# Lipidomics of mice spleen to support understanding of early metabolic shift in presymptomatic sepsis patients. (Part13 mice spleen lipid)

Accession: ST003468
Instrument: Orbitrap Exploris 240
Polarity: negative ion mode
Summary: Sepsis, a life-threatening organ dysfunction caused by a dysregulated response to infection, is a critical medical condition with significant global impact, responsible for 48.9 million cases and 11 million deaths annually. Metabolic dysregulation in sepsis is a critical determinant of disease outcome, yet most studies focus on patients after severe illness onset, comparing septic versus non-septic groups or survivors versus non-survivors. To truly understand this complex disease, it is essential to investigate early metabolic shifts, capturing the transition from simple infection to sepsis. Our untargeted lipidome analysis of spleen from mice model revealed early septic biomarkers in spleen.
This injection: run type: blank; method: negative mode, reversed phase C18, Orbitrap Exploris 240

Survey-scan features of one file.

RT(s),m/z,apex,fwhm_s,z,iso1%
885,1297.170,2.7e5,2,-,-
885,1453.261,2.4e5,9,1,79
885,1375.245,2.3e5,8,1,97
885,1306.204,1.8e5,3,-,-
885,1374.247,1.6e5,6,-,-
885,1289.279,1.5e5,3,1,48
885,1287.282,1.1e5,3,1,100
886,1499.158,2.2e5,14,-,-
886,207.837,1.7e5,7,-,-
886,1427.118,1.3e5,10,-,-
886,1319.215,1.1e5,4,-,-
886,221.025,2.1e5,22,-,-
886,1451.261,1.7e5,12,-,-
886,1430.117,1.7e5,10,-,-
887,713.575,3.3e5,4,1,51
887,794.432,2.1e5,4,1,43
887,219.845,2.0e5,8,-,-
887,1433.213,1.4e5,22,1,137
887,239.949,1.3e5,7,-,-
887,502.137,1.2e5,7,-,-
887,263.889,1.2e5,7,-,-
887,493.242,1.0e5,8,-,-
888,784.403,2.8e5,5,1,43
888,1463.215,2.1e5,20,-,-
888,261.892,1.6e5,7,-,-
888,205.840,1.5e5,7,-,-
888,229.921,1.4e5,7,-,-
888,221.842,1.4e5,7,-,-
888,225.897,1.3e5,10,-,-
888,299.002,1.2e5,5,-,-
888,1173.290,2.9e5,4,1,95
888,215.868,1.3e5,7,-,-
889,1175.288,3.3e5,4,1,72
889,567.088,1.1e5,5,-,-
890,1301.245,4.6e5,7,1,126
890,1322.144,1.5e5,3,1,104
890,1279.301,1.4e5,5,1,49
890,1246.235,1.2e5,3,-,-
890,1097.201,9.6e5,7,1,104
890,1414.224,7.1e5,3,1,117
890,1225.227,5.1e5,6,1,80
890,1224.228,4.0e5,6,-,-
890,1406.192,4.0e5,3,1,103
890,1223.227,3.2e5,6,-,-
890,875.145,2.8e5,7,1,82
890,1405.199,2.5e5,3,-,-
890,1254.236,2.4e5,3,1,44
890,893.156,1.6e5,7,1,64
890,1296.223,1.4e5,6,1,59
891,1406.326,5.1e5,3,1,101
891,1312.209,4.2e5,10,1,65
891,1424.252,3.6e5,3,1,123
891,1405.326,3.4e5,3,-,-
891,1335.360,1.2e5,3,1,66
891,1180.175,1.2e5,6,-,-
891,1289.189,1.1e5,12,1,52
892,1440.193,4.5e5,22,-,-
892,1175.178,4.3e5,5,-,-
892,1371.149,2.6e5,6,1,68
892,1457.312,1.3e5,4,1,77
892,1085.128,5.6e5,6,1,85
892,1442.190,4.6e5,20,-,-
892,1026.162,4.3e5,8,1,98
892,1279.099,4.0e5,10,-,-
892,1025.161,3.9e5,9,-,-
892,1367.144,3.6e5,4,1,122
892,1178.177,3.4e5,6,-,-
892,803.105,2.4e5,7,1,76
892,1029.160,1.4e5,6,-,-
893,1253.217,5.5e5,7,-,-
893,1487.290,1.6e5,8,1,131
894,224.027,1.2e6,4,1,9
894,297.047,1.1e6,4,-,-
894,225.025,9.1e5,3,-,-
894,240.059,3.5e5,4,-,-
894,1247.307,2.7e5,3,1,102
894,241.056,2.4e5,4,-,-
894,298.047,2.1e5,4,-,-
894,951.232,1.9e5,4,1,89
894,1025.252,1.8e5,4,1,89
894,299.044,1.7e5,3,-,-
894,650.867,1.3e5,7,-,-
894,300.902,1.2e5,32,-,-
894,1321.327,1.1e5,4,1,127
894,1337.268,1.2e6,9,1,132
895,1441.191,5.1e5,21,-,-
895,1439.193,3.7e5,22,-,-
895,1443.188,2.9e5,21,1,61
897,1455.259,1.3e5,9,1,58
897,1373.246,1.1e5,5,-,-
898,1452.262,2.2e5,9,-,-
898,219.845,1.7e5,9,-,-
898,261.892,1.6e5,8,-,-
898,205.840,1.4e5,8,-,-
898,1173.290,2.3e5,8,-,-
898,1241.278,1.7e5,4,1,110
898,1227.225,1.4e5,5,-,-
898,502.138,1.1e5,7,1,26
898,221.842,1.1e5,8,-,-
899,1302.245,2.7e5,5,-,-
